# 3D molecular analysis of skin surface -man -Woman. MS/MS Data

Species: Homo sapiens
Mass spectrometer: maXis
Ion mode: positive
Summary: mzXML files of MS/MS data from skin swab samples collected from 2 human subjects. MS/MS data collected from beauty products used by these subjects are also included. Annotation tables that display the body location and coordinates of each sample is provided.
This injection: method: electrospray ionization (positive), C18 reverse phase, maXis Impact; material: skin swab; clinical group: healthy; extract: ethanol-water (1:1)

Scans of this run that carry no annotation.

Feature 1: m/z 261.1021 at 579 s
Dominant: m/z 76.0514 133.1568 259.0837 259.1190
Major: m/z 187.0591 259.1798
Minor: m/z 192.2087
Trace: m/z 234.0682

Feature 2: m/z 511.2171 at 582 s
Dominant: m/z 142.9408
Trace: m/z 89.0139 106.8510 135.0013 185.8361 202.9898 271.1867 288.9234 333.2080 469.3224 478.2520 478.8217 495.4031 507.8122 508.3344 509.3081 509.4398 511.2223

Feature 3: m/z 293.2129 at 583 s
Dominant: m/z 160.1336
Major: m/z 127.0977 142.1240 158.9655 162.0124 226.9545 230.2110 250.0529 273.2094 274.2269 276.1781 291.1401 291.1660 291.2216
Minor: m/z 203.9067

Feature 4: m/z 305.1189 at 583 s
Dominant: m/z 303.1041
Major: m/z 136.1175 303.1436 303.1783
Minor: m/z 216.7788 289.2009
Trace: m/z 260.1707

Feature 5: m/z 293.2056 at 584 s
Dominant: m/z 160.1344
Major: m/z 107.8862 158.9625 226.9465
Minor: m/z 84.9933 142.1263 158.0271 159.0344 160.0198 160.9249 161.1421 238.1414 273.2093 273.2324 291.1909

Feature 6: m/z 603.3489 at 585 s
Dominant: m/z 317.1747 435.2023 600.4109 601.4478 601.7269
Major: m/z 135.0051 222.9733 226.9523 265.9651 427.0121 430.9116 469.9333 535.8666 536.4196 557.4147 580.6819 581.7039 583.8612 600.3070 600.3525 600.4528 601.3559

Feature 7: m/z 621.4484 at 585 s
Dominant: m/z 164.9205 579.2722 621.4413
Major: m/z 135.0091 142.9407 148.1031 210.9220 226.9549 256.2743 313.3062 371.3630 403.2518 532.3295 556.8276 579.2280 589.6270 609.9911 618.7325 618.8167 619.3988 619.5695 619.6777

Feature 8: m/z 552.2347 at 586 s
Dominant: m/z 142.9404
Major: m/z 511.2850 512.2864 513.2827
Minor: m/z 135.0027 144.9478 152.1460 216.9255 243.1120 271.1705 294.9459 349.0056 371.1645 451.9686 463.8120 529.2939 536.4872 549.2547 549.4506 550.3840 550.6276 550.6871

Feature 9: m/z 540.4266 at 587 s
Dominant: m/z 250.2510 265.9676 270.9778 522.4874
Major: m/z 129.9865 135.0027 200.9703 265.0213 269.9592 315.0046 359.0224 362.8905 406.9532 424.9992 455.1899 471.3087 504.4751 505.4984 523.4265 537.0327 537.4294 537.8171

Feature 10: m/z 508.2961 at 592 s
Dominant: m/z 142.9377
Major: m/z 122.0973 167.1416 217.1100 226.1075 237.2363 257.2288 264.2733 265.2772 265.9519 265.9746 270.2403 270.9803 362.2385 371.1757 414.7831 438.2507 474.4808 492.4553 492.4908 505.1831 505.2413

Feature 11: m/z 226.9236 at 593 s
Dominant: m/z 158.9673
Major: m/z 140.9993 144.8130 185.0988 205.0308
Minor: m/z 97.9967 111.1226 161.9669 167.1366 169.0460 172.9576 197.1052 213.1256 225.1061
Trace: m/z 155.0639

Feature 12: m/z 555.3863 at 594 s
Dominant: m/z 142.9357 226.9476
Major: m/z 184.8850 312.0584 329.2563 347.1712 350.8783 355.0323 355.1711 381.0801 416.9994 469.1873 474.9407 490.0049 508.9884 512.2994 520.8478 552.4590 552.5010 553.1656 553.4250 553.4792

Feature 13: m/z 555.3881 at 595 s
Dominant: m/z 226.9513 552.4125
Major: m/z 142.9393 156.0818 167.1521 201.0777 216.9256 241.9994 284.9855 286.9481 297.8722 315.0189 352.0090 352.8908 374.9009 467.2003 497.2215 509.8287 511.2912 512.2943 552.3658 553.3578

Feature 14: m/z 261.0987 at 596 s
Dominant: m/z 201.1341 240.2193 258.7475 259.0804 259.1166 259.2312
Major: m/z 191.0737 259.1108

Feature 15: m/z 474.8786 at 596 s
Dominant: m/z 270.9806
Major: m/z 226.9494 300.0126 406.3352 473.3393
Minor: m/z 135.0062 145.9097 200.9620 205.0709 268.9335 270.9216 272.9809 274.8702 359.8716 371.1531 406.3673 409.1283 472.3076 472.3566 473.2094

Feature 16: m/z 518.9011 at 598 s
Dominant: m/z 315.0048
Major: m/z 135.0147 202.9928 217.1073 227.1054 289.1030 316.0158 322.9812 349.1842 355.1788 362.9324 381.2996 382.3051 383.0410 385.9718 400.9691 450.9969 485.2849 499.2561 516.3520 517.3757
Minor: m/z 270.9805

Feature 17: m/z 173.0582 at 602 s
Dominant: m/z 143.0773 171.0888

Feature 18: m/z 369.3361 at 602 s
Dominant: m/z 252.2642 324.3281 334.3100 363.7101 365.0018 367.2220 367.2525
Major: m/z 301.2065 331.8546

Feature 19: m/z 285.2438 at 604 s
Dominant: m/z 95.0852 103.0810 123.0780 192.1811 209.2213 243.2439 245.1802 265.1574
Major: m/z 89.0591 110.1053 113.0653 151.0115 183.0333 187.9557 199.0535 215.2082 221.9788 224.2142 243.2329 245.0772 249.1852 257.2513

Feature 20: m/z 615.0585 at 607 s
Dominant: m/z 357.0759
Major: m/z 129.9792 150.0178 209.0429 224.0921 242.2254 355.0583 410.1432 433.1334 546.4364 574.7693 579.9005 594.0282 606.1925 611.9620 612.1913 612.2010 612.4908 613.0919 613.1876 613.3541 613.4745

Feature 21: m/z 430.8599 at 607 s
Dominant: m/z 226.9558
Minor: m/z 158.9711 225.0972 320.8564 362.4396 428.2880 429.2606 429.3030
Trace: m/z 159.1250

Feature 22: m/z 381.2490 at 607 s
Dominant: m/z 226.9494
Major: m/z 159.0120 173.0990 215.9359 242.9414 271.9905 334.8851 379.2129 381.2473
Minor: m/z 243.0376
Trace: m/z 82.0723

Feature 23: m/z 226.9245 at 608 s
Dominant: m/z 158.9707
Major: m/z 90.9795 92.9873 118.9533 143.9616 169.1572 188.0593 199.1208 212.0201
Minor: m/z 99.9688 100.9543 163.9689 184.0929 185.1101 186.9909 197.1048 214.0302 225.2046

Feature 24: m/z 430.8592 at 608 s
Dominant: m/z 226.9526
Minor: m/z 129.9950 226.7814 226.8563 227.9518 245.1861 292.9530 351.1802 397.3186 397.3702 429.1367 429.2356 429.3118
Trace: m/z 155.9350 227.1592 228.1141 428.1971

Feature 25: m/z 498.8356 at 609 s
Dominant: m/z 226.9386
Minor: m/z 126.8653 158.9551 225.8986 226.9797 228.9991 253.0450 263.0543 270.9616 294.9110 362.9009 363.9105 364.8679 387.1480 388.8259 427.8321 433.9214 458.9644 463.2636 466.2584 496.9851 497.2913
